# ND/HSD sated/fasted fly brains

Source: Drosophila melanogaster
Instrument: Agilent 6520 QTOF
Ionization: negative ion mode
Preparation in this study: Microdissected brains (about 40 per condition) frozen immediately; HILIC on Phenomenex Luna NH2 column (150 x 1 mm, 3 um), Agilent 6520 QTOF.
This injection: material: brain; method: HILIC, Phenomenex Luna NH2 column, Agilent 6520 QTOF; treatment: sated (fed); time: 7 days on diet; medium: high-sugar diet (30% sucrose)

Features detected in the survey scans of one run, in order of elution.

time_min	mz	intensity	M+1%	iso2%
25.57	276.932	6.8e2	-	-
25.57	597.825	6.4e2	-	-
25.60	353.855	1.1e3	-	-
25.62	176.048	8.0e2	-	-
25.62	983.993	6.6e2	-	-
25.64	639.778	9.3e2	-	-
25.64	254.957	7.8e2	-	-
25.64	208.069	6.8e2	-	-
25.65	596.807	1.3e3	-	-
25.65	330.845	8.3e2	-	-
25.65	716.766	6.4e2	-	-
25.67	157.123	1.1e3	-	-
25.67	276.878	7.6e2	-	-
25.69	537.810	6.7e2	-	-
25.70	233.044	6.7e2	-	-
25.74	413.874	1.2e3	-	-
25.74	413.824	1.2e3	-	-
25.74	560.801	9.6e2	-	-
25.75	252.925	1.2e3	-	-
25.75	114.927	9.8e2	-	-
25.75	276.934	6.7e2	-	-
25.79	516.804	8.1e2	-	-
25.80	354.857	1.2e3	-	-
25.80	1030.014	1.0e3	-	-
25.82	864.737	7.2e2	-	-
25.84	550.767	9.4e2	-	-
25.84	255.234	6.9e2	-	-
25.84	362.893	6.4e2	-	-
25.85	137.937	1.3e3	-	-
25.85	655.786	8.4e2	-	-
25.85	134.973	8.2e2	-	-
25.85	254.955	7.1e2	-	-
25.85	452.821	7.0e2	-	-
25.87	259.921	1.8e3	-	-
25.87	122.034	1.8e3	-	-
25.87	176.930	1.6e3	-	-
25.87	390.868	8.1e2	-	-
25.87	275.881	7.6e2	-	-
25.89	432.828	8.8e2	-	-
25.89	197.041	6.9e2	-	-
25.89	317.890	6.5e2	-	-
25.90	364.889	8.2e2	-	-
25.92	138.937	1.3e3	-	-
25.92	760.766	1.2e3	-	-
25.92	595.789	9.8e2	-	-
25.92	502.838	8.6e2	-	-
25.92	708.775	6.5e2	-	-
25.94	212.913	9.8e2	-	-
25.94	492.798	8.2e2	-	-
25.95	252.921	1.2e3	-	-
25.95	176.045	9.1e2	-	-
25.95	270.929	8.0e2	-	-
25.97	455.835	1.5e3	-	-
25.97	499.842	1.3e3	-	-
25.97	622.822	1.0e3	-	-
25.97	658.790	9.6e2	-	-
25.97	150.941	8.4e2	-	-
25.97	537.813	7.5e2	-	-
25.99	596.815	1.3e3	-	-
25.99	358.879	1.2e3	-	-
25.99	374.855	1.1e3	-	-
25.99	285.050	7.2e2	-	-
25.99	392.854	6.6e2	-	-
25.99	340.894	6.4e2	-	-
26.00	186.974	1.3e3	-	-
26.00	734.769	1.0e3	-	-
26.00	94.982	7.0e2	-	-
26.02	155.061	9.4e2	-	-
26.04	196.904	1.4e3	-	-
26.04	272.885	1.1e3	-	-
26.05	176.048	1.1e3	-	-
26.05	314.895	1.1e3	-	-
26.05	271.880	7.4e2	-	-
26.05	555.810	6.5e2	-	-
26.07	413.858	1.5e3	-	-
26.07	1041.040	1.3e3	-	-
26.07	176.934	1.1e3	-	-
26.09	432.831	8.3e2	45	-
26.09	390.867	7.5e2	-	-
26.09	538.804	6.8e2	-	-
26.10	637.785	1.0e3	-	-
26.10	691.977	8.8e2	-	-
26.10	313.901	6.6e2	-	-
26.12	613.784	7.5e2	-	-
26.14	372.862	1.4e3	-	-
26.15	295.885	6.5e2	-	-
26.19	253.020	7.7e2	-	-
26.19	275.881	6.6e2	-	-
26.20	254.954	6.9e2	-	-
26.22	505.989	8.7e2	-	-
26.22	699.801	7.6e2	-	-
26.22	516.023	7.0e2	-	-
26.24	1002.922	9.4e2	-	-
26.24	143.108	6.5e2	-	-
26.25	255.235	6.4e2	-	-
26.29	550.763	8.8e2	-	-
26.32	270.930	8.9e2	-	-
26.32	392.857	7.0e2	-	-
26.34	212.913	1.1e3	-	-
26.39	639.783	1.1e3	-	-
26.39	276.876	7.6e2	-	-
26.39	550.765	7.4e2	-	-
26.39	516.806	7.0e2	-	-
26.40	176.931	1.4e3	-	-
26.40	155.061	1.1e3	-	-
26.40	186.974	1.0e3	-	-
26.40	198.954	7.9e2	-	-
26.40	276.927	7.6e2	-	-
26.40	491.803	7.2e2	-	-
26.40	613.788	7.1e2	-	-
26.40	699.797	7.0e2	-	-
26.40	373.861	6.8e2	-	-
26.40	337.065	6.8e2	-	-
26.40	59.015	6.5e2	-	-
26.42	254.906	1.6e3	-	-
26.42	354.860	1.2e3	-	-
26.42	554.816	1.1e3	-	-
26.42	272.881	9.8e2	-	-
26.42	254.952	8.2e2	-	-
26.42	630.793	7.7e2	-	-
26.42	378.992	7.5e2	-	-
26.44	690.763	7.3e2	-	-
26.45	594.776	1.9e3	-	-
26.45	413.875	1.3e3	-	-
26.45	233.043	1.0e3	-	-
26.45	735.770	7.6e2	-	-
26.45	287.912	7.3e2	-	-
26.45	317.892	6.5e2	-	-
26.47	208.067	6.6e2	-	-
26.49	681.792	8.7e2	-	-
26.50	596.812	1.3e3	-	-
26.50	150.940	9.3e2	-	-
26.52	658.791	1.0e3	-	-
26.52	176.980	8.4e2	-	-
26.54	176.934	1.2e3	-	-
26.54	138.939	9.8e2	-	-
26.54	276.933	6.5e2	-	-
26.55	612.786	1.4e3	-	-
26.57	254.908	1.8e3	-	-
26.57	551.809	7.2e2	-	-
26.57	452.827	7.0e2	-	-
26.60	137.936	1.6e3	-	-
26.60	596.819	1.5e3	-	-
26.60	314.888	1.2e3	-	-
26.60	364.890	1.2e3	-	-
26.60	330.905	1.1e3	-	-
26.60	595.793	9.9e2	-	-
26.60	254.955	9.4e2	-	-
26.60	176.048	8.1e2	-	-
26.60	287.909	7.5e2	-	-
26.60	174.058	7.4e2	-	-
26.60	408.822	7.3e2	-	-
26.60	176.979	7.1e2	-	-
26.60	551.814	7.1e2	-	-
26.60	348.859	6.4e2	-	-
26.62	114.926	1.0e3	-	-
26.62	98.953	8.4e2	-	-
26.64	550.767	8.3e2	-	-
26.65	413.877	1.7e3	-	-
26.69	622.817	7.9e2	-	-
26.70	726.789	6.6e2	-	-
26.74	432.830	9.3e2	-	-
26.74	94.981	7.6e2	-	-
26.74	597.823	7.1e2	-	-
26.74	350.853	6.8e2	-	-
26.75	354.855	1.4e3	-	-
26.75	138.936	1.2e3	-	-
26.75	537.806	8.8e2	-	-
26.75	134.973	7.3e2	-	-
26.75	698.758	6.6e2	-	-
26.75	291.090	6.5e2	-	-
26.77	657.792	1.3e3	-	-
26.77	253.020	9.0e2	-	-
26.77	390.863	8.8e2	-	-
26.77	252.923	8.4e2	-	-
26.77	672.753	7.2e2	-	-
26.79	196.906	1.5e3	-	-
26.79	272.883	1.1e3	-	-
26.79	313.903	8.0e2	-	-
26.80	166.023	1.9e3	-	-
26.80	353.858	1.3e3	-	-
26.80	595.786	8.7e2	-	-
26.82	186.975	1.2e3	-	-
26.84	339.897	1.2e3	-	-
26.84	285.047	1.0e3	-	-
26.84	254.958	8.2e2	-	-
26.85	432.835	6.8e2	-	-
26.87	413.864	1.7e3	-	-
26.87	198.955	7.7e2	-	-
26.87	699.793	7.2e2	-	-
26.87	716.761	6.5e2	-	-
26.87	786.759	6.5e2	-	-
26.89	364.890	9.4e2	-	-
26.89	640.782	9.3e2	-	-
26.89	761.767	8.2e2	-	-
26.89	864.741	6.8e2	-	-
26.89	804.769	6.7e2	-	-
26.90	122.033	1.8e3	-	-
26.90	166.023	1.8e3	-	-
26.90	838.744	1.0e3	-	-
26.92	478.836	8.6e2	-	-
26.94	638.783	2.1e3	-	-
26.94	413.825	1.7e3	-	-
26.94	491.807	8.1e2	-	-
26.94	208.069	7.8e2	-	-
26.94	319.889	7.5e2	-	-
26.94	291.088	6.9e2	-	-
26.94	343.997	6.5e2	-	-
26.94	708.777	6.4e2	-	-
26.95	431.833	8.8e2	-	-
26.95	332.901	8.0e2	-	-
26.95	348.858	7.2e2	-	-
26.97	77.041	1.6e3	-	-
26.97	553.818	1.1e3	-	-
26.97	663.790	1.0e3	-	-
26.97	356.995	8.2e2	-	-
26.99	275.882	7.9e2	-	-
27.00	595.797	9.0e2	-	-
27.00	313.909	7.6e2	-	-
27.02	276.933	8.9e2	-	-
27.04	285.052	8.5e2	-	-
27.07	288.911	2.1e3	-	-
27.07	594.776	2.0e3	-	-
27.07	560.806	1.2e3	-	-
27.07	760.768	1.1e3	-	-
27.07	597.826	8.9e2	-	-
27.07	312.980	7.0e2	-	-
27.09	490.801	1.9e3	-	-
27.09	176.933	1.3e3	-	-
27.09	196.908	1.2e3	-	-
27.09	379.909	1.1e3	-	-
27.09	252.925	8.6e2	-	-
27.09	114.928	7.7e2	-	-
27.10	533.812	2.0e3	-	-
27.10	499.843	1.9e3	-	-
27.10	353.856	1.2e3	-	-
27.10	681.789	1.2e3	-	-
27.10	186.977	1.2e3	-	-
27.10	622.824	1.2e3	54	46
27.10	255.231	1.1e3	-	-
27.10	291.083	9.3e2	-	-
27.10	253.020	8.3e2	-	-
27.10	640.781	8.1e2	-	-
27.10	343.995	8.0e2	-	-
27.10	381.906	7.9e2	-	-
27.10	168.965	7.0e2	-	-
27.10	659.783	6.9e2	-	-
27.10	317.893	6.7e2	-	-
27.12	596.816	1.7e3	-	-
27.12	682.790	1.4e3	59	-
27.12	176.046	1.2e3	-	-
27.12	314.902	1.1e3	-	-
27.12	655.794	1.1e3	-	-
27.12	358.883	9.1e2	-	-
27.12	98.952	8.8e2	-	-
27.12	285.101	8.8e2	-	-
27.12	150.940	8.7e2	-	-
27.12	759.770	8.4e2	-	-
27.12	621.826	8.3e2	-	-
27.12	313.901	8.2e2	-	-
27.12	478.840	7.9e2	-	-
27.12	171.142	6.6e2	-	-
27.12	330.849	6.5e2	-	-
27.14	380.906	1.7e3	-	-
27.14	477.840	1.5e3	-	-
27.14	235.183	1.5e3	-	-
27.14	138.936	1.3e3	-	-
27.14	314.893	1.2e3	-	-
27.14	700.798	1.2e3	-	-
27.15	580.814	2.0e3	32	-
27.15	276.880	8.3e2	-	-
27.15	293.177	7.4e2	-	-
27.15	544.846	6.7e2	-	-
27.17	455.836	1.7e3	-	-
27.17	442.870	1.4e3	-	-
27.17	330.912	1.2e3	-	-
27.17	186.975	8.5e2	-	-
27.19	416.269	9.0e2	-	-
27.19	551.814	7.1e2	-	-
27.20	174.059	7.6e2	-	-
27.22	684.791	6.3e2	-	-
27.25	276.113	1.4e3	-	-
27.25	330.987	7.2e2	-	-
27.25	312.985	6.5e2	-	-
27.27	477.287	8.5e2	-	-
27.27	171.136	8.4e2	-	-
27.27	270.929	7.0e2	-	-
27.29	318.886	1.8e3	-	-
27.29	235.181	1.4e3	-	-
27.29	356.993	8.1e2	-	-
27.29	283.264	7.7e2	-	-
27.32	372.865	1.0e3	-	-
27.32	285.097	6.5e2	-	-
27.34	413.873	1.5e3	-	-
27.34	166.022	1.3e3	-	-
27.34	254.902	8.1e2	-	-
27.34	505.323	7.6e2	-	-
27.34	379.907	6.5e2	-	-
27.35	681.795	7.5e2	-	-
27.35	494.958	6.7e2	-	-
27.37	281.249	1.3e3	25	-
27.39	617.419	1.4e3	-	-
27.39	933.075	1.1e3	138	-
27.39	643.436	7.1e2	-	-
27.39	693.447	6.8e2	-	-
27.40	929.398	7.1e2	65	-
27.42	669.449	9.4e2	-	-
27.42	442.873	8.5e2	-	-
27.42	825.405	7.5e2	59	-
27.42	782.494	7.3e2	-	-
27.42	150.936	7.0e2	-	-
27.44	801.411	1.3e3	57	37
27.44	265.150	1.2e3	-	-
27.44	477.844	1.2e3	-	-
27.44	931.409	1.0e3	-	-
27.44	554.820	9.9e2	-	-
27.44	595.789	9.6e2	-	-
27.44	366.891	6.9e2	-	-
27.47	671.468	1.4e3	-	-
27.47	272.880	7.2e2	-	-
27.47	225.512	6.4e2	-	-
27.47	784.516	6.3e2	-	-
27.49	827.420	1.2e3	49	-
27.49	173.076	1.1e3	-	-
27.49	775.452	1.0e3	59	-
27.49	176.934	7.9e2	-	-
27.49	293.179	7.7e2	-	-
27.49	932.416	7.3e2	-	-
27.49	233.044	6.8e2	-	-
27.50	855.451	1.7e3	35	-
27.50	477.841	1.4e3	-	-
27.50	644.503	1.1e3	-	-
27.50	934.420	8.4e2	-	-
27.50	137.938	7.7e2	-	-
27.52	699.497	1.3e3	53	-
27.52	829.439	1.1e3	67	-
27.52	673.482	1.1e3	-	-
27.52	700.497	7.9e2	-	-
27.54	691.981	7.8e2	-	-
27.54	516.809	7.3e2	-	-
27.54	857.495	6.5e2	-	-
27.55	475.299	1.4e3	37	-
27.55	631.253	1.2e3	55	-
27.55	208.070	8.7e2	-	-
27.57	283.265	1.2e3	-	-
27.57	209.935	6.6e2	-	-
27.59	314.899	8.3e2	-	-
27.59	1000.920	7.0e2	-	-
27.59	633.268	6.7e2	-	-
27.60	213.012	1.6e3	-	-
27.60	596.809	9.9e2	-	-
27.60	635.285	6.4e2	57	-
27.62	364.892	1.3e3	-	-
27.62	254.909	9.7e2	-	-
27.62	597.822	8.3e2	-	-
27.65	742.538	9.1e2	46	-
27.65	372.870	7.5e2	-	-
27.67	291.084	1.1e3	-	-
27.67	658.787	7.1e2	47	-
27.67	431.836	7.1e2	-	-
27.69	442.869	1.1e3	-	-
27.69	138.935	8.7e2	-	-
27.70	595.786	9.6e2	-	-
27.70	186.973	8.3e2	-	-
27.70	276.929	7.8e2	-	-
27.70	728.559	7.5e2	-	-
27.70	708.777	7.3e2	-	-
27.70	366.886	6.5e2	-	-
27.70	683.785	6.5e2	-	-
27.72	208.071	1.3e3	-	-
27.72	171.139	7.1e2	-	-
27.72	134.972	6.8e2	-	-
27.72	332.911	6.7e2	-	-
27.72	194.904	6.5e2	-	-
27.72	614.783	6.4e2	-	-
27.74	372.866	1.0e3	-	-
27.74	166.025	8.0e2	-	-
27.74	1030.018	6.8e2	-	-
27.74	672.752	6.5e2	-	-
27.75	291.087	9.6e2	-	-
27.77	213.011	7.3e2	-	-
27.77	459.829	6.4e2	-	-
27.79	413.824	1.2e3	-	-
27.79	537.807	9.2e2	-	-
27.79	416.269	6.7e2	-	-
27.79	983.998	6.7e2	-	-
27.80	270.880	1.8e3	-	-
27.80	275.881	6.6e2	-	-
27.82	354.855	1.0e3	-	-
27.82	478.837	7.4e2	-	-
27.84	265.146	6.7e2	-	-
27.85	285.102	7.1e2	-	-
27.85	434.971	6.7e2	-	-
27.87	311.908	1.3e3	-	-
27.87	259.924	1.1e3	-	-
27.92	595.786	8.1e2	-	-
27.92	1034.993	6.3e2	-	-
27.94	166.025	7.4e2	-	-
27.94	227.201	7.1e2	-	-
27.95	554.817	9.1e2	-	-
